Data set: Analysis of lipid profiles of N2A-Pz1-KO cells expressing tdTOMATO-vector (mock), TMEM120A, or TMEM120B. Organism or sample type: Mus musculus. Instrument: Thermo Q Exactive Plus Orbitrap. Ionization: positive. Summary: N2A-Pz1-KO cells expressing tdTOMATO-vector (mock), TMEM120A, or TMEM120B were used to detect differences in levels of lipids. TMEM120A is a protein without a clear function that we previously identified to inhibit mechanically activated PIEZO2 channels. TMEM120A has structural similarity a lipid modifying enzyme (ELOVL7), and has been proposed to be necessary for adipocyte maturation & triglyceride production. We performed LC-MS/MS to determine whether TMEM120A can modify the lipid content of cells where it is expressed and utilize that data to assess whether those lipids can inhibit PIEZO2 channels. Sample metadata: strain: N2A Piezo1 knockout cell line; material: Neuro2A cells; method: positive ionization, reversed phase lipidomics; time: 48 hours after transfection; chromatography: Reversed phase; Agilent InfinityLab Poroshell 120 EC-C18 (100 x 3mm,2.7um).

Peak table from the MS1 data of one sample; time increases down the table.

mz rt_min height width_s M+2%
697.6677 17.55 5.7e5 15 -
371.3658 17.55 5.0e5 14 -
370.3443 17.55 4.0e5 10 -
1333.2403 17.55 3.7e5 13 -
472.4357 17.55 3.7e5 163 -
501.4081 17.55 3.7e5 176 -
369.3703 17.55 3.0e5 13 -
659.6540 17.55 2.5e5 11 -
205.1948 17.55 2.5e5 13 -
516.4265 17.55 2.3e5 89 -
201.1634 17.55 2.2e5 12 -
521.4391 17.55 2.1e5 108 -
258.2293 17.55 2.0e5 12 -
696.6063 17.55 1.9e5 12 -
911.8027 17.56 1.4e6 13 -
990.9411 17.56 1.2e6 11 26
976.9254 17.56 9.0e5 12 30
1338.2761 17.56 7.8e5 15 -
287.2728 17.56 4.6e5 13 -
862.8953 17.56 4.6e5 12 -
1309.2499 17.56 3.0e5 10 -
972.9302 17.56 2.7e5 14 -
1322.2431 17.56 2.4e5 8 -
958.9144 17.56 2.4e5 13 -
962.0099 17.56 2.0e5 11 -
689.6928 17.58 3.7e5 18 -
696.6647 17.59 1.1e6 16 -
935.8782 17.59 6.6e5 12 -
982.8785 17.59 1.9e5 15 -
285.1536 17.60 7.2e5 418 -
1332.2360 17.60 6.9e5 14 -
1002.9412 17.60 4.7e5 13 34
380.2791 17.60 4.4e5 333 -
366.2636 17.60 4.0e5 437 -
855.7765 17.60 2.8e5 13 -
1324.1889 17.60 1.9e5 12 -
912.8061 17.62 8.8e5 13 -
529.4395 17.62 2.5e5 198 -
876.8368 17.63 1.2e6 13 -
694.6488 17.63 8.9e5 12 -
1016.9571 17.63 4.6e5 12 26
893.7923 17.63 4.6e5 18 -
290.0812 17.63 4.4e5 453 -
675.5958 17.63 4.0e5 14 -
856.7756 17.63 3.7e5 11 -
882.7928 17.63 2.4e5 8 -
937.8183 17.65 1.0e6 9 -
968.8840 17.65 6.0e5 19 -
564.9884 17.66 2.7e5 413 -
263.0812 17.67 2.8e5 266 -
963.8337 17.67 2.4e5 12 -
969.8875 17.69 3.9e5 21 -
914.8526 17.70 1.1e6 18 -
383.3667 17.70 6.5e5 13 -
894.8475 17.70 5.1e5 17 -
994.9001 17.70 2.2e5 18 -
448.3265 17.72 1.7e6 342 -
661.5891 17.72 2.3e5 11 -
964.8677 17.72 2.2e5 12 -
902.8522 17.73 2.8e5 18 -
1501.4198 17.73 2.3e5 9 57
656.6335 17.73 2.1e5 15 -
868.8575 17.74 3.8e5 12 -
1664.5644 17.74 2.8e5 9 62
487.3924 17.74 1.9e5 296 -
509.4925 17.76 3.1e5 11 -
579.5343 17.76 3.0e5 12 -
984.8937 17.76 2.9e5 19 -
682.6502 17.77 4.5e5 13 -
1659.6090 17.77 3.3e5 8 83
551.5031 17.77 3.2e5 12 -
537.5238 17.79 1.7e6 14 8
920.8635 17.79 6.5e5 18 -
1688.6337 17.79 2.1e5 8 -
1685.6247 17.80 5.5e5 9 68
1690.5801 17.80 4.8e5 9 76
946.8784 17.80 4.4e5 15 -
872.8022 17.80 2.2e5 12 -
842.8338 17.80 2.1e5 12 -
838.7798 17.80 1.9e5 11 -
591.5706 17.82 1.5e6 13 9
893.8717 17.82 1.5e6 14 -
593.5868 17.82 4.0e5 14 -
605.5498 17.82 2.8e5 10 -
954.7700 17.82 1.9e5 13 -
847.8104 17.83 1.3e6 12 21
563.5394 17.83 8.0e5 16 -
1711.6405 17.83 4.7e5 9 66
1716.5955 17.84 3.9e5 10 77
1737.6562 17.86 2.0e5 11 81
960.9305 17.87 8.3e5 14 25
940.8680 17.87 5.8e5 17 -
564.5427 17.87 3.7e5 14 -
1742.6103 17.87 1.9e5 12 76
974.9463 17.90 7.2e5 14 24
918.8827 17.91 1.1e6 14 -
873.8255 17.91 3.3e5 13 -
537.8787 17.93 4.9e5 407 -
922.8274 17.94 2.2e5 19 -
966.8835 17.94 1.9e5 16 -
